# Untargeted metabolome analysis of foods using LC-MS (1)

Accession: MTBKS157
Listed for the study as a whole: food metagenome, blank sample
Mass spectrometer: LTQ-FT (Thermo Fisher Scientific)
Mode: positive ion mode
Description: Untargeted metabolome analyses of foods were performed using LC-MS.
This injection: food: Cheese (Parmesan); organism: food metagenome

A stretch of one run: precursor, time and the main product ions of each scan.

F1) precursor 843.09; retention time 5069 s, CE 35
(291.21, 38), (511.43, 26), (560.64, 34), (573.95, 45), (607.04, 34), (616.10, 27), (623.26, 32), (692.57, 31), (695.44, 58), (706.01, 33), (729.42, 26), (730.70, 30), (739.01, 40), (754.29, 76), (782.10, 83), (796.91, 50), (824.76, 100), (825.87, 26)

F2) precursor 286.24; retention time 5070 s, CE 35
(132.00, 34), (133.03, 20), (241.09, 35), (259.24, 4), (269.06, 100)

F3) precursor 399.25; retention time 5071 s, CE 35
(226.00, 9), (241.08, 10), (252.96, 5), (268.28, 4), (269.13, 38), (285.04, 11), (297.39, 17), (315.42, 5), (324.32, 5), (327.18, 14), (341.52, 5), (343.79, 9), (353.58, 11), (354.32, 7), (357.92, 11), (381.34, 100)

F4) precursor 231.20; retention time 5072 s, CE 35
(86.07, 15), (132.14, 5), (144.31, 6), (158.13, 8), (195.08, 5), (210.14, 22), (213.09, 100), (214.16, 57)

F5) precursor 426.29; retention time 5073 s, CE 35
(271.43, 10), (390.48, 4), (407.29, 36), (408.35, 41), (409.29, 100)

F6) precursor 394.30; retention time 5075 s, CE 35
(126.30, 12), (143.19, 12), (191.27, 12), (223.24, 11), (253.39, 10), (271.18, 19), (295.36, 20), (323.27, 20), (328.36, 23), (341.27, 28), (348.84, 15), (351.35, 14), (362.46, 20), (366.48, 21), (376.42, 100), (377.21, 53), (379.46, 18), (384.88, 28)

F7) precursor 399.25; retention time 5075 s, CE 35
(239.97, 9), (241.03, 19), (255.08, 25), (267.88, 8), (269.15, 8), (281.28, 12), (282.10, 10), (283.31, 7), (297.17, 26), (299.18, 18), (311.27, 81), (313.33, 12), (327.38, 8), (339.25, 19), (353.47, 9), (363.26, 11), (369.37, 8), (381.36, 100)

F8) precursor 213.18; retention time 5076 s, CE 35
(163.09, 22), (181.07, 100)

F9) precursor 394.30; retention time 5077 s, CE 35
(276.19, 12), (277.97, 8), (279.08, 8), (289.22, 13), (295.15, 15), (296.41, 8), (307.40, 9), (330.41, 9), (332.47, 11), (333.50, 12), (341.33, 33), (347.73, 9), (350.29, 13), (351.50, 19), (359.41, 10), (366.06, 53), (376.37, 100), (377.48, 12)

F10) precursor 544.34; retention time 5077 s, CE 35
(183.95, 43), (500.34, 4), (525.31, 6), (526.41, 100)

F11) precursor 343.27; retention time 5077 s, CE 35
(247.30, 5), (307.41, 13), (325.25, 100)

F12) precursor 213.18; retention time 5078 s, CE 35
(163.08, 24), (181.04, 100)

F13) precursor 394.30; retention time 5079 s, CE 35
(240.93, 13), (261.30, 8), (265.49, 9), (271.32, 12), (279.35, 9), (281.32, 12), (289.48, 14), (295.26, 24), (331.20, 12), (332.36, 32), (341.31, 44), (348.25, 23), (350.24, 9), (362.43, 14), (366.53, 20), (376.42, 100), (377.35, 22), (379.21, 14)

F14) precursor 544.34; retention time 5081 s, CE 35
(184.07, 77), (412.53, 4), (526.33, 100)

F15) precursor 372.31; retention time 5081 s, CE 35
(326.00, 10), (337.26, 5), (354.26, 100), (355.10, 12), (362.73, 4)

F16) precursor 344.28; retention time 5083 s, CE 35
(105.96, 56), (239.06, 14), (272.34, 4), (295.09, 8), (298.28, 5), (326.26, 100), (327.20, 39)

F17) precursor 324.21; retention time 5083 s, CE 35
(268.16, 100)

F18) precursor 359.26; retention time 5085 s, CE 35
(247.16, 7), (251.27, 13), (265.27, 6), (323.25, 8), (340.45, 44), (341.27, 100)

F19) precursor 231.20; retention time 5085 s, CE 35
(95.94, 22), (173.10, 5), (186.01, 51), (196.08, 16), (203.97, 22), (214.07, 100), (215.29, 10)

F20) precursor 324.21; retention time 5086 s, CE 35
(268.15, 100)

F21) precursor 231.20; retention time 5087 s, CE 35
(154.57, 6), (159.13, 5), (173.18, 7), (186.07, 20), (204.27, 15), (214.06, 100), (214.97, 9)

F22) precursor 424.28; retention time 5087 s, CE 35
(252.15, 7), (270.37, 22), (406.38, 100)

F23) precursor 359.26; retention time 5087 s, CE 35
(247.31, 5), (251.15, 12), (265.40, 8), (323.35, 6), (340.40, 37), (341.36, 100)

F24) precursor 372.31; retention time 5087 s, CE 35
(325.97, 4), (354.25, 100)

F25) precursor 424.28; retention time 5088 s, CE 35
(270.41, 29), (406.36, 100)

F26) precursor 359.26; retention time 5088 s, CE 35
(153.09, 4), (210.89, 6), (237.17, 8), (251.29, 45), (265.18, 7), (274.57, 13), (292.32, 8), (341.39, 100)

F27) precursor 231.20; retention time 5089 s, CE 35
(186.04, 10), (202.18, 5), (204.16, 10), (214.08, 100)

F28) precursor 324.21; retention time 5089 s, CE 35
(268.13, 100)

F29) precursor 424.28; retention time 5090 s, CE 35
(252.33, 4), (270.36, 32), (406.37, 100)

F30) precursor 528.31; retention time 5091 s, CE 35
(313.37, 9), (387.41, 60), (491.89, 5), (510.28, 100)

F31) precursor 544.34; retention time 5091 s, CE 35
(184.09, 88), (310.44, 4), (315.23, 6), (526.44, 100), (527.43, 42)

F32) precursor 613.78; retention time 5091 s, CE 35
(208.58, 60), (255.20, 13), (314.35, 19), (325.31, 17), (344.44, 30), (360.99, 15), (409.25, 26), (438.42, 37), (536.47, 21), (549.28, 41), (553.81, 23), (559.61, 31), (568.05, 23), (571.83, 25), (573.33, 44), (575.35, 22), (595.35, 89), (596.40, 100)

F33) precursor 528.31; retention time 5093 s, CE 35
(313.19, 5), (387.37, 50), (479.55, 4), (510.28, 100)

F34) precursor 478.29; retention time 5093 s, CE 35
(337.28, 92), (417.76, 7), (429.48, 4), (446.53, 5), (460.20, 100), (461.12, 7)

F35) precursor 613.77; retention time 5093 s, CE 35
(252.22, 21), (293.28, 24), (295.88, 39), (343.58, 12), (357.88, 26), (365.50, 15), (404.43, 17), (441.34, 11), (467.21, 24), (534.04, 49), (543.56, 16), (561.88, 22), (567.48, 11), (578.71, 13), (581.62, 12), (582.31, 53), (595.12, 90), (596.21, 100)

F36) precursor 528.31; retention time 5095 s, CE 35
(186.99, 5), (313.47, 12), (356.69, 7), (360.32, 5), (387.51, 46), (418.93, 6), (510.30, 100)

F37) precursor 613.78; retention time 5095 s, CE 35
(251.66, 28), (317.45, 23), (330.33, 23), (352.93, 28), (379.27, 27), (433.16, 19), (439.30, 40), (448.17, 26), (451.37, 22), (510.05, 26), (541.50, 23), (556.78, 34), (559.62, 72), (564.55, 30), (568.54, 100), (577.32, 22), (595.68, 44), (596.37, 73)

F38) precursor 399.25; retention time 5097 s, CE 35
(227.10, 7), (241.01, 16), (255.19, 24), (267.35, 9), (269.11, 16), (271.04, 8), (283.17, 18), (285.07, 8), (296.15, 6), (297.28, 40), (299.15, 9), (311.18, 75), (313.26, 12), (327.17, 6), (338.86, 10), (339.92, 10), (363.06, 9), (381.36, 100)

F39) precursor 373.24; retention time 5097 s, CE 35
(172.99, 9), (182.97, 6), (209.16, 5), (265.15, 20), (279.18, 24), (281.09, 17), (283.28, 7), (299.32, 4), (313.18, 11), (327.14, 41), (331.90, 6), (337.39, 12), (354.40, 13), (355.33, 100)

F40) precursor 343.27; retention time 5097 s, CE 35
(247.30, 5), (268.32, 7), (294.15, 4), (297.42, 4), (307.24, 7), (325.20, 100)

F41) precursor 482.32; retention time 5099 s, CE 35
(184.07, 51), (185.00, 16), (407.06, 4), (464.46, 26), (465.39, 100)

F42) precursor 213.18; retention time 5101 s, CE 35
(163.07, 22), (181.06, 100)

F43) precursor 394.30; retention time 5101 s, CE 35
(148.95, 11), (215.12, 13), (223.31, 19), (250.40, 10), (277.31, 5), (279.15, 34), (295.20, 9), (316.63, 6), (323.43, 14), (332.56, 8), (341.32, 100), (342.90, 13), (348.40, 24), (350.11, 12), (353.12, 6), (376.36, 44), (377.41, 37), (385.23, 16)

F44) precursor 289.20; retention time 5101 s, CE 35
(171.07, 8), (201.22, 10), (211.10, 17), (235.09, 4), (253.17, 20), (268.69, 6), (271.06, 100)

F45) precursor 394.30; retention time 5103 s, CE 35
(156.03, 13), (232.06, 9), (233.25, 7), (266.51, 7), (276.25, 11), (277.25, 8), (278.00, 10), (284.35, 13), (298.41, 10), (310.29, 9), (324.52, 30), (336.49, 17), (341.29, 75), (358.95, 13), (376.33, 100), (377.32, 10), (385.38, 8), (394.47, 16)

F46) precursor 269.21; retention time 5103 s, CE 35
(233.19, 12), (251.18, 100)

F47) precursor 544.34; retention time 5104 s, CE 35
(184.08, 45), (526.46, 100)

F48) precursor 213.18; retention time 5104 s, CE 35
(163.06, 24), (181.13, 100)

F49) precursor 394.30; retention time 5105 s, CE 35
(213.12, 7), (259.15, 11), (270.14, 18), (271.26, 8), (279.30, 19), (281.27, 12), (295.26, 25), (299.10, 8), (301.72, 12), (323.42, 7), (338.11, 15), (341.32, 46), (348.43, 23), (362.07, 15), (366.58, 7), (376.29, 100), (379.58, 15), (394.59, 15)

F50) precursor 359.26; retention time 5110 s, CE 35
(247.27, 8), (251.36, 16), (265.32, 9), (340.33, 13), (341.33, 100), (342.18, 4)

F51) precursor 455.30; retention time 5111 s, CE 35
(313.32, 48), (314.36, 23), (393.11, 5), (436.19, 100), (437.29, 60)

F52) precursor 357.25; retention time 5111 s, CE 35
(148.04, 4), (251.31, 19), (265.26, 7), (341.19, 100)

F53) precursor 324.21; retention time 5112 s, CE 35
(268.14, 100)

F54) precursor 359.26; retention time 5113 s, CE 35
(233.43, 4), (251.33, 12), (341.23, 100)

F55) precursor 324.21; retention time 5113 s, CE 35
(268.24, 100)

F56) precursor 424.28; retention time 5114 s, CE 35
(270.34, 37), (406.27, 100)

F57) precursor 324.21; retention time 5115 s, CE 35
(268.21, 100)

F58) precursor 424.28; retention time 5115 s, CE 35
(270.36, 33), (381.15, 5), (406.28, 100)

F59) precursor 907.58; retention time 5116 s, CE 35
(282.36, 10), (313.42, 48), (436.27, 6), (454.21, 100), (603.53, 24), (639.69, 11), (650.55, 5), (698.36, 15), (762.50, 10), (775.60, 12), (824.73, 13), (863.90, 10), (889.58, 33), (907.54, 14)

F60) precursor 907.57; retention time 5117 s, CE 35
(313.47, 4), (393.47, 10), (436.35, 13), (454.32, 100), (456.03, 6), (476.79, 13), (537.46, 7), (592.71, 17), (621.11, 6), (633.24, 19), (647.21, 7), (771.55, 6), (774.86, 5), (817.00, 10), (827.24, 12), (888.88, 4)

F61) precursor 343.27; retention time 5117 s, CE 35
(307.38, 9), (325.31, 100)

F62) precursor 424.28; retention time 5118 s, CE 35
(270.41, 30), (406.29, 100)

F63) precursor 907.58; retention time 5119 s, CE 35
(313.35, 10), (436.38, 22), (454.20, 100), (889.37, 6)

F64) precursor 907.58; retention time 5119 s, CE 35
(268.95, 6), (313.42, 12), (376.11, 5), (431.22, 4), (436.18, 30), (454.30, 100), (455.26, 46), (560.70, 5), (645.56, 10), (759.06, 6), (793.94, 4), (834.09, 5), (847.23, 49), (852.63, 9), (871.98, 8), (890.48, 10), (891.08, 14)

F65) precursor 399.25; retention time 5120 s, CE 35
(213.17, 7), (227.34, 8), (241.12, 8), (249.14, 11), (253.41, 8), (255.00, 18), (269.12, 15), (271.23, 13), (283.18, 14), (297.33, 29), (299.22, 5), (300.85, 5), (311.22, 51), (313.24, 5), (339.19, 9), (363.17, 11), (371.43, 7), (381.27, 100)

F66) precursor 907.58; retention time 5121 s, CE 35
(314.20, 35), (437.39, 35), (454.13, 85), (455.35, 100), (492.22, 12), (551.45, 22), (626.52, 17), (634.37, 44), (672.82, 30), (711.49, 32), (741.50, 12), (808.95, 25), (872.01, 14), (873.58, 13), (877.41, 18), (890.58, 15), (891.43, 14), (893.66, 21)

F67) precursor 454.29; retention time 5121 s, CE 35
(313.49, 22), (314.32, 43), (315.38, 31), (436.30, 12), (437.21, 100), (438.25, 60)

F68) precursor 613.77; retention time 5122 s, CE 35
(322.96, 18), (335.34, 29), (344.24, 18), (396.38, 19), (413.44, 15), (464.22, 27), (465.37, 14), (469.45, 20), (473.30, 15), (508.03, 38), (525.46, 24), (540.77, 15), (541.64, 15), (564.25, 14), (568.44, 27), (594.85, 32), (596.12, 100), (599.76, 57)

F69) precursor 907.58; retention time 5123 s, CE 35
(313.28, 31), (314.03, 13), (417.38, 4), (436.48, 23), (437.25, 17), (454.27, 100), (455.40, 69), (481.38, 7), (539.63, 7), (589.63, 6), (596.37, 6), (640.36, 5), (658.84, 5), (716.92, 8), (846.95, 7), (890.03, 7), (891.58, 22)

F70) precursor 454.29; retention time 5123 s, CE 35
(313.33, 8), (314.32, 33), (315.37, 13), (437.19, 100), (438.18, 32)

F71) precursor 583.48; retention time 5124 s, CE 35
(383.48, 32), (401.09, 7), (411.50, 5), (439.51, 100), (457.22, 35), (565.42, 4)

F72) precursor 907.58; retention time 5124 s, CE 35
(352.57, 16), (436.29, 27), (439.33, 12), (454.19, 100), (455.12, 50), (456.19, 60), (497.65, 23), (520.92, 15), (653.78, 23), (667.62, 13), (763.79, 15), (767.60, 20), (824.15, 26), (849.90, 13), (871.64, 16), (873.70, 12), (891.39, 56), (892.12, 15)

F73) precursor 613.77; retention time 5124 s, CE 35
(256.42, 24), (299.16, 26), (309.42, 34), (327.11, 25), (342.50, 50), (352.55, 25), (370.20, 10), (433.29, 53), (458.52, 16), (464.06, 50), (497.31, 71), (515.50, 15), (542.92, 41), (563.16, 31), (582.56, 86), (595.67, 100), (596.44, 15)

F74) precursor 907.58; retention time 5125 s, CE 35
(313.25, 7), (373.57, 9), (393.95, 8), (436.30, 14), (437.21, 6), (438.43, 7), (454.24, 100), (455.33, 76), (456.27, 86), (473.32, 13), (477.28, 16), (515.38, 17), (535.55, 6), (811.98, 30), (819.52, 28), (824.12, 8), (855.33, 7), (873.40, 7)
